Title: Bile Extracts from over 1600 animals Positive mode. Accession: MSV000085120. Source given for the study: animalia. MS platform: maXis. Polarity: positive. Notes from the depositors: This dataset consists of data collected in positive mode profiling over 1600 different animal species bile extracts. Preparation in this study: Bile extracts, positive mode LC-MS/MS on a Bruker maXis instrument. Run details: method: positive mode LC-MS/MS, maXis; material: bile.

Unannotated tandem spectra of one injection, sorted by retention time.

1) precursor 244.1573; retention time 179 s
mz: 98.0586; 112.0845; 114.0979; 115.0829; 116.0693; 129.0992; 130.0837; 130.0983; 138.0503; 140.0818; 141.0472; 141.0657; 153.0594; 156.1113; 157.1048; 158.0880; 175.1182; 176.1214; 183.0839; 185.1007; 200.1121; 201.0997; 208.1420; 209.1304; 218.1260; 225.1699; 226.1469; 229.1485
Int.: 9; 29; 9; 21; 14; 14; 11; 16; 9; 11; 9; 24; 9; 14; 13; 34; 100; 10; 19; 11; 35; 11; 8; 17; 9; 11; 8; 8

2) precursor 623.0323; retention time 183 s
mz: 125.9900; 289.9405; 291.9420; 331.9523; 351.9615; 393.9695; 395.9674; 413.9755; 415.9749; 455.9875; 457.9838; 475.9911; 477.9886; 540.0051; 541.0099; 558.0159; 623.0336
Int.: 4; 6; 4; 12; 9; 18; 5; 12; 15; 15; 6; 23; 39; 100; 11; 35; 99

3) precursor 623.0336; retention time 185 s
mz: 125.9896; 182.0795; 269.9400; 287.9473; 289.9387; 291.9338; 331.9550; 333.9474; 349.9673; 351.9577; 353.9571; 393.9694; 395.9638; 413.9747; 415.9716; 455.9849; 457.9854; 475.9930; 477.9897; 478.9745; 478.9950; 540.0053; 541.0103; 558.0175; 559.0229; 623.0309
Int.: 4; 8; 5; 5; 6; 5; 11; 5; 4; 9; 5; 19; 5; 12; 11; 21; 5; 21; 35; 4; 4; 100; 12; 32; 5; 100

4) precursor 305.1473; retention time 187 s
mz: 113.0467; 116.0682; 116.1228; 120.0790; 121.0808; 125.0337; 129.0952; 130.0448; 133.0678; 136.0755; 141.0582; 156.0492; 163.0914; 164.0653; 174.0918; 195.1133; 200.0684; 200.1165; 216.1114; 228.0935; 241.0988; 243.1043; 245.1094; 245.1379; 246.0552; 259.1158; 262.1079; 303.2098
Int.: 10; 27; 8; 100; 9; 10; 15; 9; 13; 17; 10; 10; 13; 16; 9; 19; 10; 11; 14; 11; 12; 10; 13; 9; 9; 15; 8; 10

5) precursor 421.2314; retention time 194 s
mz: 102.0564; 120.0781; 129.1005; 136.0521; 146.9802; 175.1169; 183.1080; 186.0894; 187.1148; 192.0659; 197.1370; 200.1112; 203.0418; 209.0845; 210.1125; 211.0714; 213.0851; 215.1401; 217.0876; 221.0529; 222.0536; 231.1208; 257.1252; 287.1223; 321.1407; 322.1453; 329.1558; 421.2320
Int.: 8; 13; 39; 7; 48; 10; 7; 9; 12; 9; 9; 9; 17; 8; 8; 7; 9; 9; 8; 45; 8; 8; 8; 7; 65; 14; 8; 100

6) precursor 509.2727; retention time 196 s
mz: 120.0793; 129.0995; 145.0995; 147.1161; 157.0997; 159.1175; 171.1178; 175.1104; 185.1333; 187.1110; 187.1459; 197.1267; 202.1254; 211.1499; 215.1434; 229.1535; 253.1910; 255.2115; 256.2123; 267.2052; 269.2348; 271.2027; 279.2150; 297.2218; 298.2198; 313.2168; 315.2277; 331.2320
Int.: 27; 35; 14; 27; 23; 16; 27; 17; 15; 21; 26; 21; 15; 14; 29; 26; 19; 29; 14; 17; 14; 17; 37; 100; 19; 16; 46; 20

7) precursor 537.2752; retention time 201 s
mz: 120.0812; 145.0782; 307.2155; 325.2266; 326.2245; 343.2345; 344.2342; 361.2469; 362.2538; 537.2803
Int.: 3; 4; 14; 19; 5; 13; 4; 79; 17; 100

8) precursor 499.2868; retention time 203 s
mz: 115.0866; 120.0786; 129.1009; 136.0744; 143.0830; 157.0906; 158.0555; 175.1129; 183.1273; 197.1232; 199.1833; 201.1210; 211.1502; 212.1026; 215.1391; 226.1555; 227.1049; 228.1660; 229.1198; 229.1535; 230.1599; 240.0878; 255.1078; 256.1049; 283.1007; 301.1143; 303.1304; 337.1403
Int.: 22; 24; 76; 26; 14; 15; 44; 15; 13; 19; 15; 15; 14; 13; 19; 13; 14; 14; 13; 100; 16; 15; 35; 20; 14; 33; 13; 22

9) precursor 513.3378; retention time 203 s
mz: 115.0511; 120.0770; 129.1002; 130.0829; 147.1084; 157.0970; 159.0791; 169.0964; 183.1131; 187.1044; 209.0963; 215.1358; 216.1383; 226.1210; 226.1548; 229.1461; 230.1172; 241.1161; 242.1853; 244.1635; 245.1674; 253.1653; 270.1761; 276.0859; 301.1428; 312.2010; 357.2488; 513.3403
Int.: 7; 8; 60; 9; 22; 42; 6; 6; 6; 8; 8; 16; 8; 7; 12; 13; 7; 7; 8; 100; 12; 6; 12; 7; 6; 6; 6; 8

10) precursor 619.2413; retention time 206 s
mz: 227.1150; 241.0963; 255.1112; 256.1149; 257.1257; 283.1051; 301.1160; 302.1177; 303.1311; 331.9525; 393.9712; 413.9753; 415.9703; 455.9874; 475.9943; 477.9878; 539.9402; 540.0042; 558.0162
Int.: 5; 5; 100; 19; 11; 13; 70; 14; 5; 4; 7; 5; 5; 7; 8; 12; 5; 32; 12

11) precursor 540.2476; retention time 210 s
mz: 120.0781; 129.1001; 141.0182; 157.0862; 163.0511; 174.0205; 187.0998; 191.0469; 195.1144; 199.1128; 201.1183; 215.1397; 217.0635; 218.0600; 227.1480; 229.1535; 245.0595; 253.1596; 256.1695; 262.0866; 267.1738; 279.1727; 285.1823; 309.1807; 325.2231; 327.1935; 364.1294; 538.2816
Int.: 32; 26; 17; 22; 11; 25; 12; 79; 14; 11; 10; 13; 100; 11; 10; 42; 12; 10; 16; 31; 25; 15; 17; 21; 16; 14; 10; 14

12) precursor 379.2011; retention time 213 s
mz: 115.0537; 119.0472; 120.0512; 120.0796; 121.0636; 121.0818; 129.1003; 136.0736; 141.0625; 159.0787; 166.0852; 169.0985; 175.1168; 177.0984; 185.1644; 195.1145; 197.0904; 197.1335; 228.0871; 241.0956; 241.1588; 243.1113; 255.1142; 256.0983; 257.1329; 263.1436; 267.1657; 268.1161
Int.: 14; 12; 11; 100; 15; 11; 31; 16; 11; 15; 29; 17; 13; 11; 11; 12; 12; 10; 19; 11; 10; 12; 16; 11; 11; 12; 26; 11
